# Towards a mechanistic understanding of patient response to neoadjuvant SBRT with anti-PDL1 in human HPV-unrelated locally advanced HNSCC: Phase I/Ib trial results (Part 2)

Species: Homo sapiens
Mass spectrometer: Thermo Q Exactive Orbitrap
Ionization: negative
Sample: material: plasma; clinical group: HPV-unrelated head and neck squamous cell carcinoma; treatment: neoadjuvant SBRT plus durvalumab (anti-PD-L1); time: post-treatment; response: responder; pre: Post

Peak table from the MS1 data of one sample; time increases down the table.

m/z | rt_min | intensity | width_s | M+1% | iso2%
320.886 | 0.05 | 9.9e3 | 10 | - | -
276.919 | 0.05 | 8.4e3 | 2 | - | -
207.931 | 0.06 | 3.0e4 | 6 | - | -
221.946 | 0.06 | 2.7e4 | 6 | - | -
102.947 | 0.06 | 2.6e4 | 6 | - | -
145.941 | 0.06 | 2.6e4 | 4 | - | -
189.931 | 0.06 | 2.2e4 | 4 | - | -
118.942 | 0.06 | 1.9e4 | 6 | - | -
179.935 | 0.06 | 1.8e4 | 6 | - | -
203.946 | 0.06 | 1.8e4 | 4 | - | -
116.963 | 0.06 | 1.4e4 | 6 | - | -
180.899 | 0.06 | 1.2e4 | 10 | - | -
136.908 | 0.06 | 1.1e4 | 6 | - | -
144.942 | 0.06 | 1.1e4 | 5 | - | -
292.891 | 0.06 | 1.1e4 | 2 | - | -
202.948 | 0.06 | 9.3e3 | 9 | - | -
87.924 | 0.06 | 9.0e3 | 6 | - | -
334.902 | 0.06 | 8.1e3 | 3 | - | -
150.915 | 0.06 | 7.9e3 | 11 | - | -
217.962 | 0.06 | 6.4e3 | 4 | - | -
258.915 | 0.06 | 5.7e3 | 7 | - | -
218.959 | 0.07 | 4.0e4 | 6 | - | -
232.975 | 0.07 | 2.1e4 | 4 | - | -
235.962 | 0.07 | 1.8e4 | 4 | - | -
179.841 | 0.07 | 1.4e4 | 15 | - | -
212.915 | 0.07 | 1.4e4 | 4 | - | -
92.927 | 0.07 | 1.1e4 | 6 | - | -
159.956 | 0.07 | 1.0e4 | 3 | - | -
207.967 | 0.07 | 7.9e3 | 6 | - | -
249.978 | 0.07 | 5.4e3 | 5 | - | -
240.910 | 0.08 | 4.5e4 | 9 | - | -
174.969 | 0.08 | 2.7e4 | 5 | - | -
259.816 | 0.08 | 1.5e4 | 25 | - | -
196.905 | 0.08 | 5.9e3 | 5 | - | -
91.029 | 0.09 | 2.0e5 | 13 | - | -
195.810 | 0.09 | 2.0e5 | 6 | - | -
146.937 | 0.09 | 1.8e5 | 6 | - | -
190.928 | 0.09 | 1.5e5 | 10 | - | -
199.804 | 0.09 | 1.1e5 | 6 | - | -
160.953 | 0.09 | 8.3e4 | 10 | - | -
255.822 | 0.09 | 4.9e4 | 15 | - | -
257.819 | 0.09 | 4.6e4 | 29 | - | -
201.801 | 0.09 | 2.4e4 | 6 | - | -
160.841 | 0.09 | 1.9e4 | 5 | - | -
162.838 | 0.09 | 1.7e4 | 12 | - | -
103.919 | 0.09 | 1.7e4 | 7 | - | -
193.951 | 0.09 | 1.6e4 | 5 | - | -
177.844 | 0.09 | 1.5e4 | 9 | - | -
272.899 | 0.09 | 1.4e4 | 9 | - | -
254.926 | 0.09 | 1.2e4 | 6 | - | -
188.932 | 0.09 | 9.1e3 | 8 | - | -
123.945 | 0.09 | 6.8e3 | 4 | - | -
166.909 | 0.09 | 6.7e3 | 4 | - | -
158.938 | 0.09 | 6.3e3 | 4 | - | -
158.035 | 0.09 | 6.0e3 | 4 | - | -
219.845 | 0.09 | 5.9e3 | 21 | - | -
188.948 | 0.09 | 5.6e3 | 2 | - | -
88.039 | 0.09 | 5.1e3 | 4 | - | -
117.044 | 0.09 | 4.3e3 | 3 | - | -
118.925 | 0.10 | 2.1e4 | 12 | - | -
193.815 | 0.10 | 1.3e4 | 9 | - | -
344.005 | 0.10 | 5.6e3 | 8 | - | -
151.014 | 0.10 | 5.5e3 | 9 | - | -
181.838 | 0.10 | 5.3e3 | 4 | - | -
177.859 | 0.10 | 5.0e3 | 4 | - | -
99.007 | 0.12 | 1.4e4 | 8 | - | -
116.920 | 0.12 | 1.1e4 | 7 | - | -
173.056 | 0.12 | 7.3e3 | 3 | - | -
260.916 | 0.12 | 5.0e3 | 15 | - | -
130.058 | 0.12 | 4.8e3 | 2 | - | -
130.050 | 0.13 | 5.6e3 | 3 | - | -
128.009 | 0.16 | 5.2e3 | 9 | - | -
126.864 | 0.17 | 4.7e3 | 6 | - | -
162.019 | 0.17 | 4.6e3 | 8 | - | -
217.952 | 0.17 | 4.0e3 | 4 | - | -
89.034 | 0.17 | 3.9e3 | 5 | - | -
290.776 | 0.18 | 5.7e3 | 6 | - | -
147.019 | 0.18 | 4.3e3 | 3 | - | -
167.045 | 0.19 | 5.9e3 | 4 | - | -
134.071 | 0.19 | 5.7e3 | 7 | - | -
142.040 | 0.19 | 5.3e3 | 5 | - | -
146.996 | 0.20 | 5.2e3 | 6 | - | -
187.009 | 0.21 | 3.0e4 | 25 | - | -
149.060 | 0.22 | 5.2e3 | 4 | - | -
145.024 | 0.22 | 4.0e3 | 3 | - | -
108.044 | 0.23 | 7.3e3 | 28 | - | -
116.042 | 0.23 | 4.6e3 | 13 | - | -
130.982 | 0.24 | 5.5e4 | 25 | 15 | -
203.990 | 0.24 | 9.8e3 | 25 | - | -
203.936 | 0.24 | 8.0e3 | 24 | - | -
172.940 | 0.24 | 6.6e3 | 21 | - | -
207.105 | 0.24 | 6.4e3 | 8 | - | -
155.864 | 0.24 | 5.5e3 | 10 | - | -
116.948 | 0.24 | 5.4e3 | 5 | - | -
128.070 | 0.24 | 5.2e3 | 9 | - | -
126.864 | 0.24 | 5.0e3 | 2 | - | -
158.938 | 0.24 | 5.0e3 | 6 | - | -
241.217 | 0.24 | 4.7e3 | 12 | - | -
131.035 | 0.25 | 1.3e4 | 5 | - | -
116.920 | 0.25 | 1.2e4 | 19 | - | -
232.974 | 0.25 | 9.9e3 | 7 | - | -
324.882 | 0.25 | 5.0e3 | 7 | - | -
183.897 | 0.26 | 6.2e3 | 18 | - | -
183.102 | 0.26 | 5.7e3 | 10 | - | -
302.952 | 0.26 | 5.5e3 | 4 | - | -
125.059 | 0.26 | 5.4e3 | 11 | - | -
318.929 | 0.27 | 1.4e4 | 20 | - | -
165.041 | 0.27 | 7.4e3 | 25 | - | -
261.914 | 0.27 | 6.4e3 | 24 | - | -
177.077 | 0.27 | 6.0e3 | 14 | - | -
87.924 | 0.27 | 5.2e3 | 4 | - | -
151.025 | 0.27 | 5.2e3 | 3 | - | -
158.977 | 0.28 | 2.0e5 | 25 | 13 | -
172.993 | 0.28 | 9.2e4 | 25 | 15 | -
193.926 | 0.28 | 5.8e4 | 28 | - | -
304.914 | 0.28 | 2.4e4 | 22 | - | -
144.998 | 0.28 | 2.0e4 | 25 | - | -
208.960 | 0.28 | 1.6e4 | 22 | - | -
288.936 | 0.28 | 1.1e4 | 20 | - | -
102.987 | 0.28 | 1.0e4 | 10 | - | -
200.880 | 0.28 | 8.9e3 | 23 | - | -
150.947 | 0.28 | 8.7e3 | 25 | - | -
190.975 | 0.28 | 8.3e3 | 23 | - | -
90.922 | 0.28 | 6.9e3 | 11 | - | -
248.924 | 0.28 | 6.5e3 | 15 | - | -
165.930 | 0.28 | 5.7e3 | 9 | - | -
92.928 | 0.29 | 2.1e4 | 12 | - | -
201.025 | 0.29 | 1.1e4 | 13 | - | -
226.965 | 0.29 | 9.4e3 | 24 | - | -
120.923 | 0.29 | 7.2e3 | 6 | - | -
176.951 | 0.29 | 7.2e3 | 8 | - | -
108.936 | 0.29 | 6.7e3 | 21 | - | -
89.034 | 0.29 | 6.1e3 | 3 | - | -
334.902 | 0.29 | 5.7e3 | 5 | - | -
112.026 | 0.29 | 5.6e3 | 4 | - | -
216.900 | 0.29 | 5.5e3 | 4 | - | -
187.987 | 0.29 | 5.2e3 | 14 | - | -
167.045 | 0.29 | 5.1e3 | 5 | - | -
111.038 | 0.29 | 4.6e3 | 19 | - | -
128.009 | 0.29 | 4.5e3 | 5 | - | -
133.014 | 0.30 | 4.7e3 | 6 | - | -
131.035 | 0.31 | 1.2e4 | 7 | - | -
290.935 | 0.31 | 6.2e3 | 8 | - | -
240.870 | 0.31 | 5.4e3 | 14 | - | -
206.871 | 0.31 | 5.0e3 | 18 | - | -
148.948 | 0.32 | 1.3e4 | 25 | - | -
153.066 | 0.32 | 7.3e3 | 15 | - | -
292.891 | 0.32 | 7.2e3 | 17 | - | -
150.915 | 0.32 | 7.1e3 | 16 | - | -
148.014 | 0.32 | 5.5e3 | 4 | - | -
106.003 | 0.32 | 5.2e3 | 7 | - | -
228.964 | 0.32 | 7.0e3 | 29 | - | -
202.949 | 0.32 | 5.7e3 | 7 | - | -
260.941 | 0.33 | 6.3e3 | 20 | - | -
143.035 | 0.33 | 4.5e3 | 4 | - | -
118.925 | 0.34 | 2.0e4 | 3 | - | -
162.967 | 0.34 | 1.5e4 | 20 | - | -
276.919 | 0.34 | 1.4e4 | 20 | - | -
176.950 | 0.34 | 6.3e3 | 5 | - | -
232.921 | 0.34 | 5.9e3 | 17 | - | -
148.964 | 0.34 | 4.9e3 | 8 | - | -
125.054 | 0.34 | 4.6e3 | 4 | - | -
332.945 | 0.34 | 4.4e3 | 3 | - | -
176.970 | 0.34 | 3.9e3 | 4 | - | -
177.967 | 0.35 | 1.9e4 | 29 | - | -
322.887 | 0.35 | 1.2e4 | 21 | - | -
154.897 | 0.35 | 6.7e3 | 22 | - | -
139.907 | 0.35 | 6.3e3 | 20 | - | -
146.071 | 0.35 | 5.5e3 | 4 | - | -
161.947 | 0.35 | 5.4e3 | 16 | - | -
153.913 | 0.35 | 5.0e3 | 4 | - | -
302.952 | 0.35 | 4.6e3 | 4 | - | -
232.974 | 0.36 | 9.9e3 | 13 | - | -
336.902 | 0.36 | 6.5e3 | 18 | - | -
196.943 | 0.37 | 8.0e3 | 19 | - | -
111.044 | 0.38 | 5.2e3 | 5 | - | -
234.975 | 0.38 | 1.8e4 | 29 | - | -
89.924 | 0.38 | 1.3e4 | 28 | - | -
323.884 | 0.38 | 1.1e4 | 21 | - | -
107.925 | 0.38 | 1.1e4 | 20 | - | -
197.903 | 0.38 | 7.1e3 | 25 | - | -
171.955 | 0.38 | 6.9e3 | 6 | - | -
295.889 | 0.38 | 6.7e3 | 19 | - | -
161.937 | 0.38 | 6.5e3 | 4 | - | -
123.008 | 0.38 | 6.2e3 | 26 | - | -
167.833 | 0.38 | 5.9e3 | 14 | - | -
105.959 | 0.38 | 5.7e3 | 9 | - | -
149.060 | 0.38 | 5.4e3 | 7 | - | -
204.977 | 0.38 | 5.1e3 | 2 | - | -
98.043 | 0.38 | 4.9e3 | 6 | - | -
116.948 | 0.38 | 4.3e3 | 4 | - | -
146.922 | 0.39 | 8.4e4 | 28 | - | -
192.928 | 0.39 | 5.2e4 | 28 | - | -
163.951 | 0.39 | 3.3e4 | 23 | - | -
118.925 | 0.39 | 2.0e4 | 6 | - | -
208.939 | 0.39 | 1.4e4 | 23 | - | -
261.942 | 0.39 | 6.5e3 | 19 | - | -
207.105 | 0.39 | 6.2e3 | 10 | - | -
121.941 | 0.39 | 6.1e3 | 23 | - | -
113.925 | 0.39 | 5.5e3 | 4 | - | -
221.121 | 0.39 | 5.2e3 | 9 | - | -
149.936 | 0.40 | 8.5e4 | 25 | - | -
194.923 | 0.40 | 2.4e4 | 24 | - | -
207.941 | 0.40 | 2.4e4 | 24 | - | -
222.955 | 0.40 | 8.8e3 | 19 | - | -
130.050 | 0.40 | 7.0e3 | 21 | - | -
89.034 | 0.40 | 6.8e3 | 4 | - | -
177.041 | 0.40 | 6.6e3 | 14 | - | -
183.102 | 0.40 | 6.3e3 | 8 | - | -
130.058 | 0.40 | 5.9e3 | 5 | - | -
144.029 | 0.40 | 4.8e3 | 7 | - | -
232.998 | 0.40 | 4.6e3 | 6 | - | -
112.026 | 0.41 | 4.7e3 | 4 | - | -
145.051 | 0.42 | 1.4e4 | 9 | - | -
147.920 | 0.43 | 1.8e4 | 25 | - | -
176.951 | 0.43 | 8.1e3 | 9 | - | -
165.930 | 0.43 | 6.3e3 | 6 | - | -
162.954 | 0.43 | 6.2e3 | 8 | - | -
348.998 | 0.43 | 5.9e3 | 8 | - | -
176.970 | 0.43 | 4.9e3 | 4 | - | -
91.930 | 0.44 | 3.2e4 | 24 | - | -
148.918 | 0.44 | 2.9e4 | 11 | - | -
92.928 | 0.44 | 1.8e4 | 3 | - | -
220.960 | 0.44 | 1.8e4 | 26 | - | -
243.909 | 0.44 | 1.4e4 | 28 | - | -
148.938 | 0.44 | 7.2e3 | 21 | - | -
196.905 | 0.44 | 7.0e3 | 21 | - | -
159.040 | 0.44 | 6.5e3 | 9 | - | -
145.024 | 0.44 | 5.0e3 | 2 | - | -
166.025 | 0.44 | 4.5e3 | 7 | - | -
109.998 | 0.45 | 7.0e3 | 14 | - | -
83.995 | 0.45 | 7.0e3 | 9 | - | -
176.046 | 0.45 | 5.6e3 | 3 | - | -
128.070 | 0.45 | 5.4e3 | 9 | - | -
125.054 | 0.45 | 5.1e3 | 8 | - | -
88.039 | 0.45 | 4.5e3 | 6 | - | -
177.859 | 0.45 | 4.3e3 | 7 | - | -
163.839 | 0.46 | 1.8e4 | 20 | - | -
118.925 | 0.46 | 1.7e4 | 6 | - | -
136.893 | 0.46 | 1.1e4 | 20 | - | -
127.872 | 0.46 | 5.4e3 | 8 | - | -
180.859 | 0.46 | 5.3e3 | 6 | - | -
100.014 | 0.46 | 5.1e3 | 11 | - | -
180.939 | 0.47 | 7.7e3 | 22 | - | -
151.025 | 0.47 | 5.8e3 | 6 | - | -
231.123 | 0.47 | 5.3e3 | 10 | - | -
148.964 | 0.47 | 5.0e3 | 5 | - | -
126.943 | 0.47 | 4.7e3 | 10 | - | -
236.971 | 0.48 | 6.4e3 | 21 | - | -
93.019 | 0.48 | 4.1e3 | 5 | - | -
131.035 | 0.48 | 1.4e4 | 7 | - | -
112.050 | 0.48 | 6.5e3 | 6 | - | -
173.117 | 0.48 | 6.2e3 | 6 | - | -
165.836 | 0.50 | 1.5e4 | 23 | - | -
94.924 | 0.50 | 6.7e3 | 10 | - | -
217.952 | 0.50 | 6.2e3 | 9 | - | -
191.946 | 0.51 | 8.7e3 | 20 | - | -
90.922 | 0.51 | 6.9e3 | 8 | - | -
151.061 | 0.52 | 5.5e3 | 7 | - | -
196.943 | 0.52 | 4.1e3 | 2 | - | -
118.926 | 0.53 | 1.5e4 | 5 | - | -
232.975 | 0.53 | 8.6e3 | 5 | - | -
131.045 | 0.53 | 6.9e3 | 3 | - | -
219.845 | 0.53 | 6.4e3 | 6 | - | -
154.946 | 0.53 | 5.7e3 | 7 | - | -
322.970 | 0.54 | 3.3e4 | 2 | - | -
314.926 | 0.54 | 7.7e4 | 1 | - | -
460.924 | 0.54 | 7.7e4 | 3 | - | -
230.958 | 0.54 | 2.7e4 | 2 | - | -
459.915 | 0.54 | 2.0e4 | 2 | - | -
294.993 | 0.55 | 1.2e5 | 1 | - | -
460.948 | 0.55 | 8.7e4 | 1 | - | -
463.922 | 0.55 | 5.4e4 | 2 | - | -
188.933 | 0.55 | 4.0e4 | 1 | - | -
106.927 | 0.55 | 2.8e4 | 6 | - | -
145.941 | 0.56 | 9.7e4 | 3 | - | -
441.965 | 0.56 | 9.6e4 | 4 | - | -
495.883 | 0.56 | 7.0e4 | 2 | - | -
653.974 | 0.57 | 9.6e4 | 2 | - | -
140.964 | 0.57 | 5.7e4 | 1 | - | -
229.459 | 0.57 | 2.1e5 | 2 | - | -
878.936 | 0.57 | 1.5e5 | 2 | - | -
879.937 | 0.57 | 1.5e5 | 2 | 81 | 77
252.946 | 0.57 | 1.1e5 | 2 | - | -
872.922 | 0.57 | 9.1e4 | 2 | - | -
296.938 | 0.57 | 8.0e4 | 2 | - | -
488.868 | 0.57 | 7.8e4 | 2 | - | -
289.936 | 0.58 | 1.4e5 | 3 | - | -
688.908 | 0.58 | 5.8e4 | 1 | - | -
652.949 | 0.58 | 5.8e4 | 2 | - | -
229.454 | 0.58 | 1.9e5 | 3 | - | -
876.933 | 0.58 | 1.0e5 | 2 | 86 | -
116.948 | 0.59 | 1.8e5 | 5 | - | -
160.938 | 0.59 | 1.4e5 | 3 | - | -
168.998 | 0.59 | 7.8e4 | 2 | - | -
158.959 | 0.59 | 1.4e5 | 3 | - | -
857.957 | 0.59 | 1.3e5 | 1 | - | -
130.964 | 0.59 | 1.3e5 | 5 | - | -
156.958 | 0.59 | 1.2e5 | 3 | - | -
85.024 | 0.59 | 8.7e4 | 1 | - | -
341.898 | 0.60 | 2.1e5 | 2 | - | -
114.018 | 0.60 | 9.9e4 | 2 | - | -
860.966 | 0.60 | 9.7e4 | 2 | - | -
104.927 | 0.60 | 1.3e5 | 2 | - | -
98.963 | 0.61 | 1.5e5 | 1 | - | -
115.002 | 0.62 | 1.9e5 | 2 | - | -
125.034 | 0.62 | 1.6e5 | 4 | - | -
108.019 | 0.62 | 8.4e4 | 4 | - | -
428.917 | 0.63 | 1.7e5 | 2 | - | -
187.876 | 0.64 | 1.4e5 | 1 | - | -
105.018 | 0.64 | 1.3e5 | 3 | - | -
199.968 | 0.64 | 1.3e5 | 1 | - | -
72.992 | 0.64 | 9.6e4 | 3 | - | -
161.993 | 0.65 | 1.7e5 | 1 | - | -
332.728 | 0.65 | 1.5e5 | 1 | - | -
292.979 | 0.65 | 1.5e5 | 2 | - | -
334.726 | 0.65 | 1.5e5 | 1 | - | -
84.008 | 0.65 | 1.1e5 | 4 | - | -
412.807 | 0.65 | 1.1e5 | 1 | - | -
364.877 | 0.65 | 2.0e5 | 1 | - | -
111.019 | 0.65 | 1.5e5 | 3 | - | -
122.035 | 0.65 | 1.5e5 | 3 | - | -
103.951 | 0.65 | 1.5e5 | 1 | - | -
133.049 | 0.65 | 1.4e5 | 1 | - | -
107.024 | 0.65 | 1.3e5 | 3 | - | -
96.008 | 0.65 | 1.2e5 | 3 | - | -
123.019 | 0.65 | 9.1e4 | 2 | - | -
110.035 | 0.65 | 8.8e4 | 4 | - | -
384.974 | 0.66 | 2.1e5 | 3 | - | -
282.975 | 0.66 | 1.8e5 | 3 | - | -
485.023 | 0.66 | 1.6e5 | 1 | - | -
253.809 | 0.66 | 1.6e5 | 5 | - | -
172.022 | 0.66 | 1.4e5 | 2 | - | -
308.916 | 0.66 | 1.3e5 | 2 | - | -
142.011 | 0.66 | 1.3e5 | 1 | - | -
281.036 | 0.66 | 1.2e5 | 1 | - | -
254.926 | 0.66 | 9.7e4 | 1 | - | -
134.035 | 0.66 | 8.1e4 | 2 | - | -
283.103 | 0.67 | 1.9e5 | 1 | - | -
552.928 | 0.67 | 1.8e5 | 2 | - | -
73.028 | 0.67 | 1.4e5 | 3 | - | -
538.913 | 0.67 | 1.1e5 | 1 | - | -
374.906 | 0.67 | 1.0e5 | 2 | - | -
206.103 | 0.67 | 7.6e4 | 1 | - | -
438.945 | 0.67 | 1.4e5 | 2 | - | -
466.977 | 0.67 | 1.2e5 | 1 | - | -
551.032 | 0.67 | 9.6e4 | 4 | - | -
142.050 | 0.67 | 7.8e4 | 2 | - | -
120.011 | 0.67 | 7.3e4 | 2 | - | -
100.039 | 0.68 | 5.7e4 | 2 | - | -
193.910 | 0.68 | 5.3e4 | 3 | - | -
173.081 | 0.68 | 1.9e5 | 1 | - | -
163.060 | 0.68 | 1.9e5 | 2 | - | -
147.065 | 0.68 | 1.8e5 | 1 | - | -
181.050 | 0.68 | 1.8e5 | 1 | - | -
217.108 | 0.68 | 1.6e5 | 1 | - | -
197.067 | 0.68 | 1.4e5 | 1 | - | -
155.001 | 0.68 | 1.3e5 | 2 | - | -
650.775 | 0.68 | 1.2e5 | 1 | - | -
416.053 | 0.68 | 1.2e5 | 2 | - | -
205.035 | 0.68 | 1.1e5 | 1 | - | -
222.049 | 0.68 | 1.1e5 | 2 | - | -
183.027 | 0.68 | 1.0e5 | 2 | - | -
146.081 | 0.68 | 9.8e4 | 2 | - | -
760.691 | 0.68 | 8.1e4 | 1 | - | -
168.077 | 0.68 | 7.3e4 | 2 | - | -
171.138 | 0.68 | 6.1e4 | 2 | - | -
94.979 | 0.68 | 4.9e4 | 1 | - | -
219.033 | 0.69 | 2.0e5 | 2 | - | -
348.065 | 0.69 | 2.0e5 | 1 | - | -
334.049 | 0.69 | 2.0e5 | 2 | - | -
99.007 | 0.69 | 1.9e5 | 2 | - | -
144.011 | 0.69 | 1.8e5 | 1 | - | -
934.725 | 0.69 | 1.7e5 | 2 | - | -
100.021 | 0.69 | 1.7e5 | 1 | - | -
367.098 | 0.69 | 1.7e5 | 1 | - | -
421.070 | 0.69 | 1.5e5 | 1 | - | -
362.081 | 0.69 | 1.5e5 | 1 | - | -
216.030 | 0.69 | 1.4e5 | 1 | - | -
211.058 | 0.69 | 1.4e5 | 1 | - | -
280.077 | 0.69 | 1.4e5 | 1 | - | -
172.990 | 0.69 | 1.4e5 | 1 | - | -
262.069 | 0.69 | 1.4e5 | 1 | - | -
263.103 | 0.69 | 1.4e5 | 1 | - | -
948.739 | 0.69 | 1.3e5 | 1 | - | -
880.752 | 0.69 | 1.3e5 | 2 | - | -
151.025 | 0.69 | 1.3e5 | 1 | - | -
185.081 | 0.69 | 1.3e5 | 1 | - | -
594.748 | 0.69 | 1.2e5 | 1 | - | -
201.076 | 0.69 | 1.2e5 | 1 | - | -
320.034 | 0.69 | 1.2e5 | 2 | - | -
435.086 | 0.69 | 1.2e5 | 1 | - | -
137.023 | 0.69 | 1.2e5 | 1 | - | -
407.054 | 0.69 | 1.2e5 | 1 | - | -
830.740 | 0.69 | 1.2e5 | 1 | - | -
738.708 | 0.69 | 1.1e5 | 1 | - | -
696.723 | 0.69 | 1.1e5 | 1 | - | -
252.046 | 0.69 | 1.0e5 | 2 | - | -
430.068 | 0.69 | 1.0e5 | 1 | - | -
402.037 | 0.69 | 9.6e4 | 2 | - | -
